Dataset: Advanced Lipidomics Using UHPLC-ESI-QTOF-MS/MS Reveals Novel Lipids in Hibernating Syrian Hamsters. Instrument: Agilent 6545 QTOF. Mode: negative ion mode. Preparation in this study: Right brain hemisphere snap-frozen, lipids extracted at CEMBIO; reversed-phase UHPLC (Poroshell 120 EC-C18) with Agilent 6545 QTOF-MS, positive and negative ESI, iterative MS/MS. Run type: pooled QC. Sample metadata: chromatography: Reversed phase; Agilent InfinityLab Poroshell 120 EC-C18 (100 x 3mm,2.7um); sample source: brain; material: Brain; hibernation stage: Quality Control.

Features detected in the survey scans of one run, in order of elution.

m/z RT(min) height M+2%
410.326 2.68 8.9e2 -
560.295 2.69 2.6e3 -
642.297 2.69 1.3e3 -
780.289 2.69 1.0e3 -
474.259 2.69 9.1e2 -
534.281 2.70 5.6e3 -
616.283 2.70 4.0e3 -
698.287 2.70 1.7e3 -
638.264 2.70 9.7e2 -
430.296 2.71 4.5e3 -
291.232 2.71 1.4e3 -
524.298 2.72 8.4e2 -
528.309 2.75 5.4e3 -
479.321 2.75 2.0e3 -
663.250 2.76 7.5e2 -
744.367 2.77 3.3e3 -
517.253 2.77 1.8e3 -
826.370 2.77 1.3e3 -
506.324 2.77 1.0e3 -
618.316 2.77 8.3e2 -
606.355 2.78 1.5e3 -
347.277 2.78 1.1e3 -
469.025 2.78 8.1e2 -
688.358 2.78 7.7e2 -
346.274 2.78 2.9e3 -
151.995 2.78 2.5e3 -
502.294 2.78 1.3e3 -
407.256 2.78 1.2e3 -
160.934 2.78 9.3e2 -
382.296 2.79 5.3e3 -
305.248 2.80 6.1e3 -
111.004 2.80 2.4e3 -
594.340 2.80 1.1e3 -
370.297 2.81 9.1e2 -
630.377 2.81 9.1e2 -
537.343 2.85 7.9e2 -
461.290 2.86 2.9e3 -
724.302 2.86 2.8e3 12
586.290 2.86 1.5e3 -
664.281 2.86 1.3e3 -
681.322 2.86 1.2e3 -
576.269 2.86 1.0e3 -
746.283 2.86 1.0e3 -
668.293 2.86 1.0e3 -
979.576 2.86 9.4e2 -
957.595 2.86 7.9e2 -
642.299 2.87 6.3e3 7
806.305 2.87 1.6e3 -
285.270 2.87 1.3e3 -
500.275 2.87 1.0e3 -
598.251 2.87 8.6e2 -
102.974 2.88 9.0e2 -
655.421 2.90 9.3e2 -
433.272 2.91 3.0e3 -
411.251 2.91 3.0e3 -
610.312 2.91 2.5e3 -
546.281 2.91 2.3e3 -
110.007 2.91 1.3e3 -
427.231 2.91 1.3e3 81
493.254 2.91 1.1e3 -
628.284 2.91 9.9e2 -
774.317 2.91 7.5e2 -
285.263 2.92 1.8e3 -
692.315 2.92 1.5e3 -
341.305 2.93 2.3e3 -
427.017 2.93 8.2e2 -
437.291 2.94 3.9e3 -
387.273 2.94 1.1e3 -
206.936 2.94 8.6e2 -
437.246 2.95 8.6e2 -
309.222 2.96 9.9e2 -
446.962 2.97 7.7e2 -
375.274 2.98 1.0e3 -
387.252 2.98 2.8e3 -
178.944 2.98 9.4e2 -
433.319 2.99 8.2e2 -
469.254 3.00 1.2e3 -
146.966 3.01 1.8e3 -
511.016 3.01 1.2e3 -
305.022 3.02 1.5e3 -
417.286 3.02 8.7e2 -
200.892 3.03 1.1e3 -
285.221 3.04 1.3e3 -
151.024 3.05 8.5e2 -
342.246 3.06 1.4e3 -
407.315 3.06 1.2e3 -
518.286 3.07 2.9e3 12
340.209 3.07 2.2e3 -
600.289 3.07 1.4e3 -
594.485 3.07 1.1e3 -
495.225 3.07 8.6e2 -
501.241 3.08 5.2e3 5
533.454 3.08 4.5e3 -
1176.233 3.08 3.8e3 10
615.458 3.08 3.3e3 -
697.461 3.08 2.2e3 -
481.400 3.08 2.2e3 -
663.522 3.08 2.0e3 18
377.228 3.08 1.8e3 -
779.463 3.08 1.7e3 -
459.231 3.08 1.6e3 -
321.241 3.08 1.3e3 -
675.541 3.08 1.3e3 -
665.245 3.08 1.3e3 -
413.221 3.08 1.2e3 -
623.236 3.08 1.1e3 -
393.268 3.08 1.1e3 -
861.466 3.08 9.9e2 -
295.225 3.08 9.8e2 -
661.527 3.08 9.2e2 -
561.179 3.08 8.2e2 -
403.264 3.08 7.7e2 -
583.244 3.08 3.1e3 -
351.220 3.08 1.9e3 -
541.234 3.08 1.4e3 44
504.308 3.08 1.1e3 -
365.236 3.08 8.6e2 -
363.229 3.09 1.7e3 -
571.493 3.10 1.0e3 -
707.236 3.10 9.4e2 -
375.275 3.11 3.7e3 -
408.311 3.11 7.9e2 -
413.291 3.13 1.5e3 -
293.248 3.13 2.1e3 -
115.003 3.13 8.7e2 -
387.251 3.15 1.6e3 -
469.025 3.15 9.4e2 -
188.959 3.15 8.7e2 -
169.983 3.16 8.2e2 -
298.275 3.18 2.4e3 -
1006.009 3.18 1.2e3 -
511.016 3.19 1.2e3 -
143.991 3.20 1.3e3 -
648.286 3.20 1.0e3 -
544.301 3.21 5.8e3 8
626.304 3.21 3.7e3 8
451.282 3.21 3.3e3 -
708.307 3.21 1.8e3 -
790.310 3.21 9.0e2 -
570.295 3.22 1.1e3 -
580.531 3.23 1.4e3 -
290.248 3.23 2.0e3 -
733.251 3.25 9.8e2 -
582.377 3.26 2.4e3 -
485.246 3.26 2.2e3 -
620.500 3.26 1.4e3 -
649.252 3.26 1.1e3 -
789.485 3.26 1.1e3 -
461.228 3.26 9.4e2 -
280.982 3.26 8.1e2 -
669.198 3.26 7.9e2 -
955.485 3.26 7.8e2 -
346.261 3.26 7.5e2 -
1202.249 3.27 4.7e3 11
689.538 3.27 3.6e3 24
389.245 3.27 3.2e3 -
831.495 3.27 3.1e3 15
403.245 3.27 3.0e3 -
366.226 3.27 2.7e3 -
377.236 3.27 2.7e3 -
347.257 3.27 2.0e3 -
913.495 3.27 1.6e3 -
691.261 3.27 1.5e3 -
567.250 3.27 1.5e3 50
471.249 3.27 1.4e3 -
341.269 3.27 1.3e3 -
321.241 3.27 1.3e3 -
365.232 3.27 1.1e3 -
491.322 3.27 1.0e3 -
971.727 3.27 9.7e2 49
707.481 3.27 9.2e2 -
521.241 3.27 8.9e2 -
405.206 3.27 8.3e2 -
381.173 3.27 7.9e2 -
421.209 3.27 7.6e2 -
499.263 3.27 7.6e2 -
749.492 3.28 5.3e3 11
609.260 3.28 3.9e3 12
507.416 3.28 3.5e3 -
279.469 3.28 2.9e3 -
701.557 3.28 2.3e3 25
687.541 3.28 2.0e3 -
543.231 3.28 8.7e2 -
1053.729 3.28 8.7e2 -
493.319 3.28 8.6e2 -
871.486 3.28 8.5e2 -
483.210 3.28 8.1e2 -
419.284 3.28 1.3e3 72
391.252 3.28 1.3e3 79
439.238 3.28 1.1e3 -
553.252 3.28 8.9e2 -
587.194 3.28 7.8e2 -
480.324 3.29 1.4e3 -
635.501 3.30 2.4e3 -
717.504 3.30 1.2e3 -
463.326 3.30 9.3e2 -
799.506 3.30 8.1e2 -
367.238 3.31 9.9e2 -
429.247 3.32 2.8e3 71
495.270 3.32 2.5e3 -
